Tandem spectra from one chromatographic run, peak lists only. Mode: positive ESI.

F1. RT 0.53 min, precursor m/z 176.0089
76.942:5 77.987:3 86.003:41 86.991:7 94.953:4 95.009:100 95.973:4 96.000:8 104.012:37 116.004:26 125.010:7 134.978:5 146.006:15

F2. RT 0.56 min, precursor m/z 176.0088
80.032:4 86.003:21 86.992:10 95.009:100 96.000:9 101.006:4 104.014:35 105.012:4 109.987:4 116.005:36 117.999:7 118.993:5 125.008:12 146.007:11

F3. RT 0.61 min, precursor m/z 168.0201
96.024:8 99.010:11 100.000:81 101.005:30 101.998:100 102.998:9 103.972:8 108.015:23 109.005:32 110.012:22 111.003:9 120.977:17 122.035:11 138.018:20

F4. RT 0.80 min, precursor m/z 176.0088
76.998:4 77.990:5 86.003:20 86.993:15 94.975:4 95.009:100 95.988:3 102.952:6 104.014:63 105.016:5 107.018:4 116.008:46 118.943:3 125.011:20

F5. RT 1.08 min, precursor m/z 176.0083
77.989:3 86.003:29 95.007:100 97.003:8 97.037:3 104.013:25 106.008:5 109.988:10 116.005:28 120.004:6 125.011:25 147.006:4

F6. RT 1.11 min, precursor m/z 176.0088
77.000:9 77.988:5 86.005:12 86.995:9 95.009:100 95.114:4 95.995:6 102.954:4 104.013:72 107.004:4 108.015:5 116.005:21 125.010:22 125.127:5

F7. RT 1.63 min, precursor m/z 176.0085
76.998:6 80.022:6 85.983:6 86.004:21 95.008:100 95.118:6 97.005:6 104.014:49 109.989:9 116.006:10 117.008:11 118.001:9 125.010:10 146.006:10

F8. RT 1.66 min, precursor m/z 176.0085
77.988:6 86.003:38 86.995:11 87.996:3 95.009:100 96.000:9 104.013:58 105.012:8 107.000:5 116.004:34 116.116:4 117.008:4 125.011:13 145.990:3

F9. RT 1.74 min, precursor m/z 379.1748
133.064:17 149.057:20 157.100:16 189.123:31 199.109:32 200.116:24 217.117:19 225.025:14 229.122:13 267.133:13 313.140:16 331.154:65 333.170:27 379.177:100

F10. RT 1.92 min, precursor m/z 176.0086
77.988:4 86.004:33 87.999:7 95.009:100 95.999:9 100.067:4 102.954:4 104.014:41 107.001:5 108.010:5 108.997:4 116.006:22 125.009:23 134.016:4

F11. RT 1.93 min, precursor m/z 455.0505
143.035:10 153.017:100 171.032:5 182.999:9 208.978:7 219.015:7 226.988:6 244.998:15 262.970:6 263.008:36 297.059:7 304.997:27 323.008:30 365.010:5

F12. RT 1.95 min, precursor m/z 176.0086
77.988:14 79.019:12 85.938:7 86.003:21 86.992:17 95.008:100 97.010:8 102.951:10 104.013:76 113.021:15 116.004:40 116.995:8 125.010:40 146.005:30

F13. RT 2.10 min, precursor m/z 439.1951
131.086:28 145.098:29 159.119:27 171.117:37 173.094:28 179.087:26 186.099:24 187.105:26 197.092:24 229.119:24 325.143:37 361.168:31 379.174:100 439.193:39

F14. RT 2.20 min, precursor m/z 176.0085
76.997:9 86.003:19 86.990:8 95.009:100 95.081:3 96.002:12 97.001:5 104.013:58 105.012:3 116.005:31 118.995:5 125.009:12

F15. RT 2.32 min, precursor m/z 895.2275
271.059:56 272.061:6 286.045:5 301.069:100 302.073:15 433.112:12 463.122:25 464.126:4

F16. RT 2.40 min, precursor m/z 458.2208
105.069:7 131.088:13 133.100:9 143.084:7 155.085:7 157.100:11 171.115:8 281.151:11 299.160:15 327.155:8 344.181:8 362.196:54 380.206:100 381.207:21

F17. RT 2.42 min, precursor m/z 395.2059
79.053:14 109.028:15 131.085:16 133.065:16 145.103:19 173.094:24 179.085:19 193.098:16 251.140:17 271.130:70 297.141:16 347.181:100 348.186:21 377.193:27

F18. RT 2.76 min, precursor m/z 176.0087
76.999:9 85.982:5 86.004:12 86.993:15 87.998:4 95.009:100 96.008:20 96.995:4 98.003:5 104.014:58 105.012:6 116.006:24 120.963:5 125.012:9

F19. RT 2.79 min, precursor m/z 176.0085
76.995:9 86.003:25 86.992:8 95.009:100 96.001:9 104.015:47 107.002:4 113.015:4 116.006:19 117.005:4 125.008:17 146.005:4

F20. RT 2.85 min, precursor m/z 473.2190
79.021:100 105.071:14 145.100:17 182.072:11 270.055:51 285.069:12 287.174:12 312.382:11 347.187:15 355.189:13 377.193:14 383.152:13 395.208:31 473.213:14

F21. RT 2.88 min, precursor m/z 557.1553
223.063:11 363.156:11 371.119:15 372.119:8 389.127:97 390.130:13 407.131:33 437.109:15 437.148:87 438.148:18 479.140:70 480.141:17 497.150:100 498.161:21

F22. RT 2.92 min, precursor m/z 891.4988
150.095:7 324.231:5 352.230:5 354.242:6 382.235:54 383.238:14 384.245:6 400.247:100 401.249:29 428.242:25 429.242:13 446.200:5 446.253:80 447.259:23

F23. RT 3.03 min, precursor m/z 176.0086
76.998:11 77.987:8 86.004:32 86.992:10 94.986:4 95.008:100 95.998:7 97.005:5 104.015:45 116.005:25 117.999:5 146.005:17

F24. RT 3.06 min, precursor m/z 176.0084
86.002:22 86.996:6 95.009:100 96.002:5 96.110:3 104.014:30 107.004:5 116.004:24 125.010:10 146.008:8

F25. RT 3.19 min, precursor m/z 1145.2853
375.106:11 376.110:4 397.089:100 398.092:17

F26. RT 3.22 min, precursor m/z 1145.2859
375.106:15 376.111:6 397.090:100 398.092:16

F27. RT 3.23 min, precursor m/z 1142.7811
345.060:10 360.082:3 375.107:100 376.110:23 377.112:4 397.090:66 398.093:4 449.076:4 467.087:10 581.134:10 581.638:6 787.154:7 805.165:30 806.167:14

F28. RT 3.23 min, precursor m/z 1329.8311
345.062:7 360.087:5 375.107:100 376.109:23 377.111:3 449.077:4 467.084:7 581.134:12 581.637:8 582.139:3 787.151:5 805.167:28 806.171:11 807.168:4

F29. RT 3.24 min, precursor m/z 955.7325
327.056:6 345.061:10 360.085:6 375.054:5 375.109:100 376.112:18 419.031:4 449.077:8 467.088:10 468.085:4 581.631:5 787.162:5 805.165:39 806.173:10

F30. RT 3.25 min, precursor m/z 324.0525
79.021:30 140.007:16 163.001:34 184.001:17 210.024:16 218.978:19 224.041:21 226.019:29 245.005:21 246.977:22 249.029:100 254.910:17 264.984:15 288.987:39

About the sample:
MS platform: Maxis II HD Bruker q-TOF
Run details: run type: standard; material: 5-(1,2,4a,5-tetramethyl-7-oxo-3,4,8,8a-tetrahydro-2H-naphthalen-1-yl)-3-methylpentanoic acid
Project: NIH NGC Natural Products 2406 Standards analyzed by untargeted LC-MS/MS in positive ionization mode - part 1
Repository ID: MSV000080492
